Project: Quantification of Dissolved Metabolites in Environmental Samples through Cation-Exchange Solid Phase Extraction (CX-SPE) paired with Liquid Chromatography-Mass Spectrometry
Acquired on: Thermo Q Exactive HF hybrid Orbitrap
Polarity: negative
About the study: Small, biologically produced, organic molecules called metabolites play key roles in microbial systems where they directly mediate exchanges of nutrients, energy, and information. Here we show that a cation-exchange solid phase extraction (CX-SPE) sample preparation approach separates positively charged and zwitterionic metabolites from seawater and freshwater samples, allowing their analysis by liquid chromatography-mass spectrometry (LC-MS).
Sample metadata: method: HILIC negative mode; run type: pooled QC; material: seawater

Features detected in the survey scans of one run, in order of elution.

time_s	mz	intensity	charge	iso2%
182	162.959	4.5e4	-	-
183	103.039	9.4e4	-	-
183	229.084	4.5e4	-	-
183	285.271	4.5e4	-	-
183	82.960	4.5e4	-	-
184	115.039	2.9e5	-	-
184	194.076	1.5e5	-	-
184	277.060	6.9e4	-	-
184	233.155	5.5e4	-	-
184	147.030	4.7e4	-	-
184	83.043	4.7e4	-	-
184	176.094	4.4e4	-	-
185	108.019	1.4e5	-	-
186	69.008	1.9e5	-	-
186	76.003	6.6e4	-	-
186	115.014	5.2e4	-	-
186	66.017	4.9e4	-	-
187	169.052	8.2e4	-	-
187	160.991	6.0e4	-	-
187	61.027	4.8e4	-	-
187	96.969	4.4e4	-	-
187	186.113	4.0e4	-	-
188	226.018	4.1e4	-	-
189	61.001	2.4e5	-	-
189	128.053	8.6e4	-	-
189	237.089	4.9e4	-	-
190	140.968	9.5e4	-	-
190	181.991	8.3e4	-	-
190	84.044	7.2e4	-	-
191	211.073	5.7e4	-	-
191	130.057	5.2e4	-	-
191	165.019	5.0e4	-	-
191	146.054	4.8e4	-	-
191	160.070	4.8e4	-	-
191	94.997	3.9e4	-	-
193	167.053	1.1e5	-	-
193	140.985	4.2e4	-	-
195	128.941	1.0e5	-	-
195	142.014	7.4e4	-	-
195	183.992	5.8e4	-	-
196	61.017	1.0e5	-	-
196	177.981	4.5e4	-	-
197	130.938	3.9e4	-	-
198	146.965	4.9e4	-	-
199	111.055	3.4e5	-	-
199	144.056	3.2e5	-	-
199	177.078	2.9e5	-	-
199	146.071	2.8e5	-	-
199	162.067	2.8e5	-	-
199	116.024	2.8e5	-	-
199	172.062	2.5e5	-	-
199	135.067	2.4e5	-	-
199	173.083	2.3e5	-	-
199	198.078	2.2e5	-	-
199	89.013	2.2e5	-	-
199	119.060	1.7e5	-	-
199	190.073	1.6e5	-	-
199	184.062	1.6e5	-	-
199	225.089	1.5e5	-	-
199	200.094	1.4e5	-	-
199	146.035	1.4e5	-	-
199	183.067	1.4e5	-	-
199	165.077	1.4e5	-	-
199	113.035	1.4e5	-	-
199	119.024	1.3e5	-	-
199	210.078	1.2e5	-	-
199	156.056	1.2e5	-	-
199	79.029	1.2e5	-	-
199	204.089	1.2e5	-	-
199	201.078	1.1e5	-	-
199	164.046	1.1e5	-	-
199	142.040	1.1e5	-	-
199	135.030	1.0e5	-	-
199	228.089	1.0e5	-	-
199	98.035	9.8e4	-	-
199	95.060	9.0e4	-	-
199	155.035	9.0e4	-	-
199	187.073	8.7e4	-	-
199	239.106	8.6e4	-	-
199	138.030	8.4e4	-	-
199	174.067	8.4e4	-	-
199	117.019	8.2e4	-	-
199	117.045	7.4e4	-	-
199	61.998	6.7e4	-	-
199	178.062	5.9e4	-	-
199	112.051	5.4e4	-	-
199	115.050	5.4e4	-	-
199	170.046	5.3e4	-	-
199	471.943	5.1e4	-	-
199	93.018	4.9e4	-	-
199	151.051	4.8e4	-	-
199	205.050	4.8e4	-	-
199	164.057	3.9e4	-	-
200	96.056	2.9e5	-	-
200	108.056	2.7e5	-	-
200	138.066	2.7e5	-	-
200	65.997	2.7e5	-	-
200	175.062	2.6e5	-	-
200	93.008	2.5e5	-	-
200	162.078	2.2e5	-	-
200	149.046	2.2e5	-	-
200	108.019	2.1e5	-	-
200	189.078	2.0e5	-	-
200	134.071	2.0e5	-	-
200	121.040	1.9e5	-	-
200	185.082	1.9e5	-	-
200	161.083	1.8e5	-	-
200	69.008	1.7e5	-	-
200	104.024	1.5e5	-	-
200	160.051	1.5e5	-	-
200	161.046	1.5e5	-	-
200	76.987	1.4e5	-	-
200	160.062	1.4e5	-	-
200	173.046	1.4e5	-	-
200	216.089	1.3e5	-	-
200	133.040	1.2e5	-	-
200	188.057	1.1e5	-	-
200	94.040	1.1e5	-	-
200	191.093	9.8e4	-	-
200	84.044	9.6e4	-	-
200	158.071	9.4e4	-	-
200	115.029	9.1e4	-	-
200	152.046	9.0e4	-	-
200	203.093	8.8e4	-	-
200	151.062	8.8e4	-	-
200	201.089	8.5e4	-	-
200	164.082	8.4e4	-	-
200	146.046	8.3e4	-	-
200	176.082	7.6e4	-	-
200	150.030	7.0e4	-	-
200	193.073	6.6e4	-	-
200	300.980	6.5e4	-	-
200	191.057	6.2e4	-	-
200	199.062	4.9e4	-	-
200	126.030	4.7e4	-	-
200	215.093	4.6e4	-	-
200	255.100	4.6e4	-	-
201	131.070	2.8e5	-	-
201	123.067	1.7e5	-	-
201	84.019	9.0e4	-	-
201	200.057	7.2e4	-	-
201	94.004	7.0e4	-	-
201	125.071	5.5e4	-	-
201	242.105	4.9e4	-	-
201	192.089	4.6e4	-	-
201	93.020	3.9e4	-	-
202	61.116	1.7e5	-	-
202	212.018	7.8e4	-	-
202	136.039	6.5e4	-	-
202	226.010	5.0e4	-	-
202	83.049	4.7e4	-	-
203	168.030	2.6e5	-	-
203	61.036	6.5e4	-	-
203	115.003	5.9e4	-	-
203	158.126	5.3e4	-	-
203	166.014	4.3e4	-	-
204	242.013	1.4e5	-	-
204	94.962	4.0e4	-	-
204	288.909	4.0e4	-	-
204	61.027	8.2e4	-	-
205	61.001	3.1e5	-	-
205	140.046	6.7e4	-	-
205	230.013	5.1e4	-	-
205	61.005	4.0e4	-	-
205	154.014	4.0e4	-	-
206	215.002	2.5e5	-	-
206	183.008	1.3e5	-	-
207	202.978	9.9e4	-	-
207	61.027	7.4e4	-	-
208	129.055	8.0e4	-	-
208	141.074	5.6e4	-	-
208	204.975	5.1e4	-	-
208	88.003	4.3e4	-	-
209	110.071	5.6e4	-	-
210	88.039	6.6e4	-	-
210	148.112	5.4e4	-	-
210	76.003	5.4e4	-	-
211	169.069	2.8e5	-	-
212	130.050	1.5e5	-	-
212	205.073	5.5e4	-	-
212	255.100	5.4e4	-	-
213	201.022	2.4e5	-	-
214	246.008	5.3e4	-	-
214	95.951	5.1e4	-	-
214	101.035	4.4e4	-	-
215	196.065	1.2e5	-	-
215	240.089	3.9e4	-	-
217	312.172	4.6e4	-	-
218	174.078	1.4e5	-	-
218	216.089	1.3e5	-	-
218	145.040	8.0e4	-	-
218	87.019	7.6e4	-	-
218	227.069	6.9e4	-	-
218	185.045	6.4e4	-	-
218	173.013	5.4e4	-	-
218	420.171	4.7e4	-	-
219	164.002	2.6e5	-	-
219	134.046	1.9e5	-	-
219	61.037	4.8e4	-	-
219	117.091	4.5e4	-	-
